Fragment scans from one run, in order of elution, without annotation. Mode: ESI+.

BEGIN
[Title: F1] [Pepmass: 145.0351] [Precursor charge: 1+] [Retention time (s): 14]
84.9597/100
122.0191/68
102.9702/27
120.9807/14
59.9408/6
117.9696/5
118.9672/5
121.9660/5
97.0074/4
100.9668/4
132.9570/4
99.0439/3
56.9652/3
134.9720/3
72.0809/3
115.9541/3
133.9649/3
118.9773/3
75.9355/3
116.9614/2
116.9720/2
86.0965/2
85.9631/2
128.1069/2
85.0284/2
138.9912/2
126.9719/2
93.9460/1
END

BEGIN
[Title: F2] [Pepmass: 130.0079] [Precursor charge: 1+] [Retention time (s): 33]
87.0041/100
113.9637/36
97.0076/29
96.0093/14
84.0809/9
125.9610/8
88.9526/8
120.0235/7
60.0560/7
77.9989/6
86.0064/6
107.9504/5
84.0445/5
71.9296/3
111.9680/3
88.1120/3
78.9972/3
71.0607/3
106.9632/3
89.9400/2
72.9374/2
74.0966/2
70.9419/2
55.0548/2
74.0240/2
112.0755/1
88.0869/1
130.0077/1
END

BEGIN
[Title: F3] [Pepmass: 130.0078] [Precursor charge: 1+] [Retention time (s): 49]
87.0041/100
113.9636/35
97.0076/26
96.0093/15
88.9525/8
125.9608/7
84.0808/7
120.0235/6
60.0560/6
77.9988/5
84.0445/4
86.0064/4
107.9504/4
88.1121/3
71.9294/3
111.9684/3
89.9399/3
78.9970/3
71.0606/2
70.9420/2
74.0239/2
106.9632/2
72.9374/2
85.0510/2
68.9523/2
57.0703/1
83.0493/1
55.0547/1
END

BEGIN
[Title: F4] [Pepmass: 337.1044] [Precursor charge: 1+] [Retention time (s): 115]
337.1046/100
80.9481/42
319.1684/29
174.0155/8
END

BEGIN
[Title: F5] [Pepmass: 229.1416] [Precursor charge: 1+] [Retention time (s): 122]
229.1411/100
95.0854/3
123.0806/3
90.0568/2
86.0967/2
98.9255/2
END

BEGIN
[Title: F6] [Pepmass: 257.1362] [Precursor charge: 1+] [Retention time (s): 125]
257.1357/100
89.0599/9
239.1476/6
123.0808/6
124.0984/5
150.9091/4
140.0687/4
60.9546/4
END

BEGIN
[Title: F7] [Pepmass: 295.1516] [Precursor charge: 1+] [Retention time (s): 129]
90.9766/100
158.9645/42
295.1512/31
235.1302/16
80.9480/6
91.0551/4
257.1949/4
55.9098/4
88.0131/4
66.9608/3
65.0382/3
57.0704/3
END

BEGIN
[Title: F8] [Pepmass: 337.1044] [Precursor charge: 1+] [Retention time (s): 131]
337.1047/100
80.9479/13
291.1110/8
90.9762/6
293.8734/5
END

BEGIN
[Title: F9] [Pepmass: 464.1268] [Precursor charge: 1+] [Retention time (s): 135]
464.1272/100
378.0537/31
360.0430/21
90.9764/5
64.9777/4
444.8272/3
243.9224/3
146.9745/3
240.9363/3
53.9459/2
END

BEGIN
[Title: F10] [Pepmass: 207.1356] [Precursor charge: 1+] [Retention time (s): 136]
84.9598/100
143.9969/48
102.9702/21
125.9864/16
115.9640/12
165.1133/12
207.1381/11
120.9809/11
80.9482/10
149.0596/6
162.0074/6
133.9744/4
166.0979/4
124.0865/4
148.0873/2
73.0653/2
184.0017/2
105.0705/1
83.0604/1
87.0439/1
120.9015/1
57.0705/1
END

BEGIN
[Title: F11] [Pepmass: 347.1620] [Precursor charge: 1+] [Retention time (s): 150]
347.1591/100
90.9766/42
82.9450/6
80.9479/6
117.0792/6
288.3053/6
88.0788/5
END

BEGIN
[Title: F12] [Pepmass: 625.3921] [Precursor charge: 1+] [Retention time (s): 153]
625.3926/100
226.9518/10
90.9766/10
216.9231/10
80.9481/7
158.9644/6
127.0364/2
155.0679/1
199.0937/1
111.0414/1
89.0596/1
533.6506/1
352.8970/1
64.9776/1
339.2339/1
252.7161/1
271.1537/1
83.0897/1
88.9361/1
END

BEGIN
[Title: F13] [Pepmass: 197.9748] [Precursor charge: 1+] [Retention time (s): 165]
62.9821/100
129.9877/96
180.1381/17
80.9482/5
158.1545/5
153.0076/3
66.0591/3
107.8576/3
END

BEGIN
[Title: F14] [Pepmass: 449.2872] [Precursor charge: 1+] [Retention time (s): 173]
449.2869/100
364.0560/4
344.0506/4
363.0627/4
295.2449/3
104.9817/3
282.7183/3
80.0428/2
END

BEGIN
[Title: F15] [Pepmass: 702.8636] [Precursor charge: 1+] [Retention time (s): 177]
226.9517/100
158.9641/63
90.9766/46
362.9279/8
129.9874/6
307.8777/5
224.0886/4
151.9245/4
105.0698/4
151.9494/4
377.4464/4
91.0578/4
END

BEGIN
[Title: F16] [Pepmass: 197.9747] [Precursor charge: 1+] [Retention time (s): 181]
129.9875/100
62.9821/95
180.1385/13
90.9766/11
158.1541/4
85.1155/2
85.9982/2
74.0963/2
END

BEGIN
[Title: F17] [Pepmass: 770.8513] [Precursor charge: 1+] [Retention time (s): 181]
226.9515/100
158.9642/54
90.9769/39
362.9248/9
129.9873/7
272.8689/5
223.8775/5
398.4581/5
59.0494/5
188.0456/4
END

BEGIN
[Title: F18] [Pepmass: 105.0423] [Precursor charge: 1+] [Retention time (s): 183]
64.0162/100
105.0447/5
64.9278/4
58.0655/4
79.0544/2
99.8774/2
97.0688/2
78.0412/2
73.0667/2
END

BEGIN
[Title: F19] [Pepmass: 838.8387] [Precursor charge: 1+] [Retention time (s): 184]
226.9516/100
158.9644/45
90.9768/32
362.9256/9
430.9171/7
835.8188/7
398.7577/6
217.1330/6
176.7869/5
71.9112/4
END

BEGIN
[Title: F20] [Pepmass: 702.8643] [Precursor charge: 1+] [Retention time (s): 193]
226.9517/100
158.9642/64
90.9767/54
362.9259/14
294.9395/2
430.9117/2
697.9765/2
323.0858/2
183.8904/2
345.3095/2
71.0158/2
135.9312/1
64.9779/1
END

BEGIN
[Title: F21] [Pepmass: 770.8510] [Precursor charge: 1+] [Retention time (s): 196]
226.9518/100
158.9643/59
90.9767/43
362.9255/18
430.9145/4
578.4044/3
586.3887/3
301.2541/3
561.9827/2
242.2176/2
580.2714/2
520.4142/2
128.9456/2
77.0596/2
END

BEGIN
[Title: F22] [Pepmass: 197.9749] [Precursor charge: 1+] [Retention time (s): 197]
62.9822/100
129.9877/94
180.1382/22
90.9768/9
91.0542/2
85.9983/2
END

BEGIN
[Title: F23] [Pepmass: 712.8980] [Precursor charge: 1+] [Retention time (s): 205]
129.9877/100
265.9619/64
90.9768/31
158.9636/23
304.9738/15
226.9515/12
597.6805/8
221.0716/8
197.9746/8
541.5576/7
580.7851/7
116.9720/7
105.0981/6
56.9251/5
END

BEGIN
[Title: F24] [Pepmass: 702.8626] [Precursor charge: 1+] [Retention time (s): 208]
226.9515/100
158.9639/58
90.9765/56
362.9255/12
294.9393/3
492.3224/1
531.2064/1
311.6876/1
439.2014/1
52.9720/1
207.0693/1
152.9608/1
70.0662/1
END

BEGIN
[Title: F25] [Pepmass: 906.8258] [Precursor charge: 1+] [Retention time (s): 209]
226.9519/100
158.9642/41
90.9766/40
430.9120/7
156.1772/5
591.2813/5
224.8568/5
445.3969/5
101.1093/5
297.8214/4
84.0118/4
92.9142/4
61.0014/4
END

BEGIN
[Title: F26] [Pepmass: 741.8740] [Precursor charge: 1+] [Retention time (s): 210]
265.9617/100
129.9876/78
226.9514/71
90.9766/39
158.9642/38
197.9748/27
62.9820/7
265.9898/6
362.9240/6
397.3524/3
473.6508/3
146.1042/3
166.0875/3
113.1437/3
58.9724/3
59.9911/3
END

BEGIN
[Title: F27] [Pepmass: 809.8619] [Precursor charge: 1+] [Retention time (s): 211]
265.9625/100
226.9517/79
129.9875/59
158.9641/53
90.9768/50
197.9746/11
763.3126/6
175.9535/6
317.0168/6
85.0147/5
69.8775/4
56.9883/4
END

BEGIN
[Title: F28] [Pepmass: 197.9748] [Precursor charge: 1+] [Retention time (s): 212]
62.9821/100
129.9875/99
180.1383/23
90.9766/9
158.1537/3
173.8725/3
99.9271/2
END

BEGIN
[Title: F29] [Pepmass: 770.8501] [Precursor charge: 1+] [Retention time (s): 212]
226.9516/100
158.9641/52
90.9765/39
362.9261/14
430.9118/3
294.9373/2
59.0495/2
262.1415/2
127.8528/1
52.9808/1
END

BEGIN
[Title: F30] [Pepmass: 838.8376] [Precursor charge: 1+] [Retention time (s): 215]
226.9515/100
158.9642/51
90.9766/39
362.9260/18
430.9165/11
588.3371/4
715.6213/3
177.1082/3
415.4663/3
END

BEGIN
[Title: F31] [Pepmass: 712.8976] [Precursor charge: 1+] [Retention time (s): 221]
129.9875/100
265.9624/55
90.9766/25
304.9732/19
158.9641/12
226.9518/11
62.9822/9
197.9741/6
461.0673/6
252.1238/5
179.9380/5
127.9431/5
END

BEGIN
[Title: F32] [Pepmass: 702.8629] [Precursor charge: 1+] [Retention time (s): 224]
226.9516/100
158.9640/63
90.9766/47
362.9267/13
294.9395/4
430.9141/1
212.0172/1
360.3047/1
END

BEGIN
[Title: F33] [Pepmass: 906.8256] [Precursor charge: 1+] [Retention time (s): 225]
226.9516/100
158.9641/39
90.9764/32
362.9254/16
430.9129/8
297.2981/4
822.4861/4
741.7756/4
696.7872/4
122.0263/3
177.0095/3
149.1293/3
65.0452/3
END

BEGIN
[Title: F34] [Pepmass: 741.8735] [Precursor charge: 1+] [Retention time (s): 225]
265.9617/100
129.9875/77
226.9516/63
158.9639/52
90.9766/44
197.9753/20
401.9372/6
62.9821/6
362.9285/6
266.9630/4
228.8851/4
286.7598/3
407.4657/3
316.9687/3
228.7379/3
END

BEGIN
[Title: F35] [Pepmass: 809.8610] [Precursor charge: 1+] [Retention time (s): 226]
226.9517/100
129.9876/96
265.9622/90
90.9765/47
158.9643/43
197.9756/26
401.9374/22
362.9297/7
693.4641/6
531.9990/6
501.5928/6
127.0485/5
289.6844/5
100.0382/5
51.9599/5
END

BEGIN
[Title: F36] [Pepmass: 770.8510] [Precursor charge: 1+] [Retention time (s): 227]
226.9516/100
158.9641/52
90.9766/46
362.9276/15
430.9144/3
265.9566/2
563.4158/2
292.0561/2
310.8207/2
70.9224/2
59.0498/1
END

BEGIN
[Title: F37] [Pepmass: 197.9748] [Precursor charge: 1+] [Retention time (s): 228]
129.9875/100
62.9821/87
180.1382/22
90.9764/8
137.0959/2
101.0918/2
END

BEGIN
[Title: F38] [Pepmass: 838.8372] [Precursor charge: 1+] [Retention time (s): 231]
226.9517/100
158.9640/47
90.9765/30
362.9274/15
430.9130/12
324.2655/2
554.6284/2
400.9144/2
778.5613/2
93.9253/2
525.1764/2
263.2072/2
88.9330/2
END

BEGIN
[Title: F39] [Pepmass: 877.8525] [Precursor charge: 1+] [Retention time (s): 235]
226.9520/100
265.9618/75
158.9643/54
129.9875/50
90.9767/46
197.9746/27
401.9382/8
356.1701/6
62.9823/6
674.9337/5
533.1542/5
83.0853/5
50.9997/4
51.9805/4
END

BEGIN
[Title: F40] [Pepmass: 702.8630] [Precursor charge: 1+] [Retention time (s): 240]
226.9516/100
158.9641/56
90.9766/47
362.9266/16
294.9384/5
430.9151/1
227.9551/1
END

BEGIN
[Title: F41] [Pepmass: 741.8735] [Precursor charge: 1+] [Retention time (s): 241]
129.9875/100
265.9622/99
226.9517/81
90.9766/55
158.9639/51
197.9748/18
401.9391/7
428.2959/4
640.4198/4
62.9821/4
244.2663/4
337.7736/4
91.8883/4
127.0435/3
57.9636/3
END

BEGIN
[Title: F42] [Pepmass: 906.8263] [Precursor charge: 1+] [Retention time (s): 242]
226.9515/100
158.9643/53
90.9766/41
362.9257/18
430.9125/12
292.9665/4
401.4661/4
221.1107/4
56.0028/3
END

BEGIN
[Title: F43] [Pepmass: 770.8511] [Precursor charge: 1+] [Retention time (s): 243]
226.9515/100
158.9640/53
90.9766/42
362.9262/15
430.9140/6
294.9386/6
414.4990/2
365.0987/1
749.0864/1
435.7143/1
93.1298/1
98.0410/1
END

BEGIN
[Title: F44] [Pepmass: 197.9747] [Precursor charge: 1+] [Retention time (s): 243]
62.9821/100
129.9875/80
180.1385/24
90.9765/13
52.0353/2
END

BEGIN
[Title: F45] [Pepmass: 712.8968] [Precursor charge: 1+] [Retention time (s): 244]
129.9874/100
265.9618/74
197.9752/37
90.9768/16
304.9731/15
226.9526/12
158.9647/10
236.9847/10
62.9822/9
630.1667/8
475.4954/8
512.9037/8
429.7981/8
420.4770/7
224.0980/7
79.0629/7
106.1363/7
68.9992/6
END

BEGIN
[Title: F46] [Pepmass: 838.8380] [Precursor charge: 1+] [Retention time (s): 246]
226.9515/100
158.9638/47
90.9766/32
362.9250/20
430.9137/10
775.5848/4
97.8959/3
294.9364/3
657.9825/2
323.9962/2
175.1437/2
END

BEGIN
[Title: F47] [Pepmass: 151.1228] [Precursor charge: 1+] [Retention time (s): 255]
151.1228/100
97.0092/16
88.0042/8
111.0201/7
89.0592/5
115.9635/5
124.0869/5
134.0713/5
109.0762/4
END

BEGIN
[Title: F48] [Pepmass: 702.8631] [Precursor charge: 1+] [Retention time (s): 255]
226.9515/100
158.9641/60
90.9766/52
362.9261/14
294.9384/5
430.9113/3
END

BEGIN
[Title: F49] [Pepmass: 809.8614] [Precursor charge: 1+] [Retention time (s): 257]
265.9624/100
226.9514/94
129.9874/86
90.9765/60
158.9640/51
197.9750/20
401.9373/20
523.9603/6
703.9372/6
284.9104/6
756.0807/5
342.2451/5
93.0242/5
103.0084/5
END

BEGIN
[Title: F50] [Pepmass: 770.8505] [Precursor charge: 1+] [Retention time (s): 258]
226.9515/100
158.9640/56
90.9766/47
362.9261/17
430.9140/7
294.9380/2
227.9554/2
702.9241/1
83.8703/1
71.0099/1
END

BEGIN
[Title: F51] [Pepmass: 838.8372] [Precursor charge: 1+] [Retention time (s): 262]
226.9515/100
158.9641/45
90.9766/34
362.9270/19
430.9129/11
540.2781/2
384.7300/2
141.9610/2
59.0494/1
END

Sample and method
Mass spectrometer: Q Exactive
Study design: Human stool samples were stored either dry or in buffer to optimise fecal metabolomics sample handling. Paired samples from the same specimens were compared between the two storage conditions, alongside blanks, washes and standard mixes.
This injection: method: C18 RP UHPLC positive, Q Exactive; run type: blank
Project: Neurogerm Core buffer-stored samples.
